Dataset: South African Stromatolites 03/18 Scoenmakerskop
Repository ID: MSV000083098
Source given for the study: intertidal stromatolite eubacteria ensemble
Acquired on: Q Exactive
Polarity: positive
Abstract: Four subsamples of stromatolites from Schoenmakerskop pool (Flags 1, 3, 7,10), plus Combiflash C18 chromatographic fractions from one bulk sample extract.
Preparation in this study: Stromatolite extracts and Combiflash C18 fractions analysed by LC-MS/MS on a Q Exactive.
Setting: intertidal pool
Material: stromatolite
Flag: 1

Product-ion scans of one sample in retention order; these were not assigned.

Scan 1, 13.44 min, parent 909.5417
mz: 91.0142, 270.7651, 388.9306, 454.2587, 537.2256, 550.0302, 555.2211, 581.2173, 587.2651, 613.2393, 631.2523, 909.5417
abundance: 6, 5, 6, 6, 19, 6, 52, 55, 11, 10, 98, 100

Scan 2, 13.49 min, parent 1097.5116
mz: 84.0549, 90.9767, 437.4805, 539.2425, 561.2276, 615.2573, 619.2297, 738.6925, 893.5617, 915.5331, 1054.3651
abundance: 3, 4, 3, 100, 16, 5, 4, 4, 22, 6, 4

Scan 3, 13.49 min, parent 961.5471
mz: 91.9038, 538.2343, 539.2422, 560.2178, 561.2241, 615.2562, 619.2239, 893.5558, 915.5425
abundance: 2, 2, 100, 2, 15, 5, 4, 15, 4

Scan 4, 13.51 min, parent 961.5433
mz: 510.2019, 539.2419, 561.2243, 605.2128, 615.2558, 619.2266, 893.5541, 915.5388
abundance: 3, 100, 15, 3, 6, 4, 18, 6

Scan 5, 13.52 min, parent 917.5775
mz: 500.2195, 515.2418, 516.2172, 519.2431, 530.2303, 533.2562, 545.2547, 546.2211, 551.2681, 561.2511, 563.2286, 565.2448, 571.2333, 574.2216, 589.2444, 621.2708, 623.2507, 638.2728, 639.2814, 865.7466, 899.5636, 917.5792
abundance: 8, 6, 3, 3, 8, 5, 13, 5, 3, 31, 3, 5, 5, 6, 31, 100, 22, 6, 33, 3, 17, 5

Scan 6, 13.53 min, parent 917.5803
mz: 91.9015, 91.9070, 499.2081, 500.2226, 515.2412, 519.2398, 530.2291, 533.2531, 545.2568, 551.2664, 561.2487, 563.2311, 571.2308, 574.2190, 589.2427, 607.2554, 621.2715, 623.2511, 638.2734, 639.2842, 899.5674, 917.5687
abundance: 5, 4, 3, 7, 3, 6, 10, 5, 12, 3, 39, 4, 5, 6, 28, 3, 100, 19, 7, 32, 15, 7

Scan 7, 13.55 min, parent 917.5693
mz: 97.1014, 129.9050, 172.9302, 500.2175, 519.2408, 526.8683, 530.2299, 533.2495, 545.2566, 546.2276, 551.2667, 561.2510, 563.2347, 589.2449, 595.2529, 620.2606, 621.2708, 623.2501, 638.2806, 639.2822, 899.5670, 917.5765
abundance: 4, 3, 3, 10, 6, 3, 7, 6, 7, 6, 4, 37, 5, 30, 4, 4, 100, 21, 6, 37, 17, 8

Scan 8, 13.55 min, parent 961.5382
mz: 510.2023, 538.2344, 539.2420, 561.2243, 605.2135, 615.2571, 619.2316, 893.5551, 915.5350
abundance: 3, 2, 100, 16, 3, 6, 6, 15, 4

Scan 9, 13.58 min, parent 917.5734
mz: 108.9951, 121.0802, 289.9233, 500.2172, 519.2373, 530.2321, 533.2471, 545.2540, 561.2529, 589.2470, 621.2712, 623.2501, 639.2798, 800.7685, 899.5657, 917.5681
abundance: 5, 5, 6, 13, 9, 7, 7, 11, 32, 30, 100, 21, 35, 6, 11, 9

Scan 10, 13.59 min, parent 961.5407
mz: 539.2421, 560.2168, 561.2238, 605.2117, 615.2607, 619.2284, 893.5556, 915.5353
abundance: 100, 2, 18, 2, 6, 3, 16, 5

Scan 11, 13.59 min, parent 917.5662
mz: 86.0468, 91.9058, 95.9803, 95.9864, 112.9649, 195.0968, 500.2169, 501.1944, 530.2338, 561.2513, 589.2448, 593.2699, 621.2727, 623.2500, 639.2796, 899.5746
abundance: 5, 17, 6, 6, 6, 7, 10, 10, 14, 37, 29, 9, 100, 24, 39, 8

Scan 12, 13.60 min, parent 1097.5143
mz: 90.9771, 91.9022, 91.9073, 247.0253, 252.9933, 524.2165, 539.2431, 561.2288, 615.2601, 619.2319, 792.9464, 893.5524, 915.5367
abundance: 5, 6, 6, 3, 4, 4, 100, 16, 9, 5, 4, 23, 8

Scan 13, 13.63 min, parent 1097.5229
mz: 90.9768, 226.9499, 238.0768, 391.7915, 539.2414, 561.2244, 615.2596, 619.2266, 893.5555, 915.5272, 1031.1119
abundance: 8, 4, 3, 4, 100, 10, 9, 4, 25, 8, 4

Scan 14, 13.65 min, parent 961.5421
mz: 510.2014, 539.2420, 561.2246, 605.2136, 615.2584, 619.2299, 893.5547, 915.5392
abundance: 2, 100, 18, 2, 6, 4, 15, 6

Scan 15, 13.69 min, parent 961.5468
mz: 91.9016, 91.9064, 473.3485, 510.2022, 539.2420, 561.2230, 605.2143, 615.2515, 619.2291, 637.2296, 893.5532, 895.8591, 915.5283
abundance: 3, 3, 2, 3, 100, 17, 3, 4, 5, 2, 16, 2, 3

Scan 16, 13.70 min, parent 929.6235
mz: 79.8818, 115.0190, 158.0858, 159.0333, 239.2761, 459.2134, 526.7398, 533.2562, 592.2676, 593.2767, 710.1873, 871.5700, 916.2076
abundance: 5, 6, 5, 7, 6, 8, 7, 88, 30, 89, 9, 100, 8

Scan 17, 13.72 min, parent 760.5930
mz: 80.9483, 86.0966, 90.9769, 125.0000, 158.9643, 184.0736, 216.9232, 226.9521, 352.8975, 362.9268, 420.8855, 760.5884
abundance: 3, 11, 7, 5, 10, 100, 15, 19, 5, 3, 5, 3
